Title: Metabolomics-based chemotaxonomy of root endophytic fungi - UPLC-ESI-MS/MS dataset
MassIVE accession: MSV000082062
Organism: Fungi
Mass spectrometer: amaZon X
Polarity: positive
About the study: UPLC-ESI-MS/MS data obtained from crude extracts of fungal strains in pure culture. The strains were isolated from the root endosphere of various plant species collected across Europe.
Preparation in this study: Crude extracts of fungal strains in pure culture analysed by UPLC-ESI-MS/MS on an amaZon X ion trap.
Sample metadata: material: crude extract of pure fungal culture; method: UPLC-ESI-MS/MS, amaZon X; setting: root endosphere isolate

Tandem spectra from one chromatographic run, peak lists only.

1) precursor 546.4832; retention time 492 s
422.2224 0.031; 448.2075 0.490; 449.1935 0.121; 510.2145 0.140; 511.2463 0.125; 512.1971 0.037; 516.2599 0.284; 517.2120 0.096
527.2529 0.055; 528.2097 1.000; 529.1830 0.438; 530.1877 0.091

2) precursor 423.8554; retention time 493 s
177.1979 0.054; 229.1463 0.045; 265.1101 0.035; 283.1756 0.054; 299.1176 0.035; 321.1573 0.040; 327.1568 0.054; 335.1653 0.088
337.2261 0.051; 353.1661 0.124; 377.2928 0.033; 381.1792 0.037; 387.2542 0.066; 389.2426 0.052; 404.1567 0.061; 405.2349 1.000
406.2086 0.346; 407.2145 0.136

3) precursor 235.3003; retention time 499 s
131.0750 0.117; 133.0861 0.168; 139.0661 0.163; 147.1494 0.439; 151.0835 0.142; 157.1035 0.373; 159.0869 1.000; 175.1088 0.768
176.1128 0.388; 179.0656 0.191; 185.0834 0.486; 189.0938 0.924; 191.1406 0.910; 192.1222 0.150; 193.0385 0.196; 203.1097 0.690
207.1186 0.396; 217.0909 0.355

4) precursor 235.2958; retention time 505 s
131.1158 0.163; 139.0534 0.103; 142.1273 0.121; 144.0931 0.107; 147.1479 0.336; 157.1657 0.300; 159.1366 1.000; 175.1069 0.393
176.1168 0.349; 179.0928 0.152; 185.1022 0.410; 189.1195 0.641; 191.1325 0.816; 193.1011 0.237; 203.0567 0.637; 204.0715 0.119
207.0919 0.298; 217.0721 0.242

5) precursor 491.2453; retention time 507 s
241.1174 0.092; 257.0570 0.728; 258.1052 0.215; 331.2169 0.087; 339.0598 0.102; 415.1595 0.149; 416.0996 0.129; 423.1832 0.088
437.2425 0.089; 454.1504 0.137; 455.2196 0.402; 456.2947 0.172; 471.1659 0.284; 472.2654 0.544; 473.2272 1.000; 474.2237 0.683
475.1566 0.234; 483.1145 0.087

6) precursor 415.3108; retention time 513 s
117.0553 0.078; 119.1148 1.000; 120.1352 0.090; 127.0613 0.079; 133.1518 0.137; 134.1257 0.053; 145.0722 0.035; 187.1101 0.031
247.0315 0.079; 258.9474 0.042; 277.0370 0.101; 279.0711 0.034; 295.0645 0.425; 296.0885 0.064; 395.3746 0.034; 396.1959 0.042
397.1692 0.296; 398.2227 0.094

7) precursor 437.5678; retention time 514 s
243.0168 0.153; 253.1689 0.141; 255.0363 0.222; 285.1815 0.230; 303.0911 1.000; 304.1138 0.176; 368.0984 0.166; 378.2270 0.145
391.0586 0.129; 393.2080 0.267; 403.2718 0.180; 406.2248 0.186; 407.2292 0.231; 409.2491 0.131; 418.1965 0.355; 419.2211 0.979
420.2690 0.377; 421.2599 0.652

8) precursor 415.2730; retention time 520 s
119.1062 1.000; 133.0939 0.267; 264.9967 0.105; 271.1613 0.161; 277.0586 0.137; 278.1157 0.145; 292.0630 0.121; 294.9770 0.398
298.1099 0.153; 353.1139 0.109; 356.1636 0.098; 369.2006 0.193; 371.7320 0.139; 375.8975 0.102; 380.1536 0.160; 396.2372 0.843
397.1786 0.709; 406.1721 0.139

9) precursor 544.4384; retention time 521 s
293.1292 0.100; 323.0691 0.092; 325.0802 0.078; 420.1926 0.071; 422.1632 0.077; 480.2288 0.072; 482.1732 0.096; 496.2890 0.131
499.2059 0.117; 508.1822 0.217; 509.1804 0.204; 510.2415 0.103; 514.2007 0.094; 516.2747 0.072; 525.2255 0.307; 526.2249 1.000
527.1945 0.658; 528.2166 0.413

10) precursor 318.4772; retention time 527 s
252.3022 0.046; 253.2930 0.039; 264.2478 0.031; 282.2891 0.524; 283.2933 0.148; 300.2750 1.000; 301.2726 0.130

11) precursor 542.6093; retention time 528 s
293.1857 0.369; 319.1943 0.159; 321.2163 0.214; 360.2262 0.167; 373.1993 0.336; 391.2090 0.381; 418.1589 0.224; 434.0956 0.188
448.1380 0.346; 462.2213 0.261; 463.2327 0.243; 496.2566 0.193; 507.2039 0.150; 508.2050 0.188; 524.2030 1.000; 525.1870 0.335
526.2114 0.568; 527.1926 0.164

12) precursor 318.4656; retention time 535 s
264.2183 0.051; 265.1742 0.043; 270.2726 0.070; 273.9906 0.050; 282.2833 0.628; 283.3369 0.041; 299.1776 0.083; 300.3074 1.000
301.2354 0.221
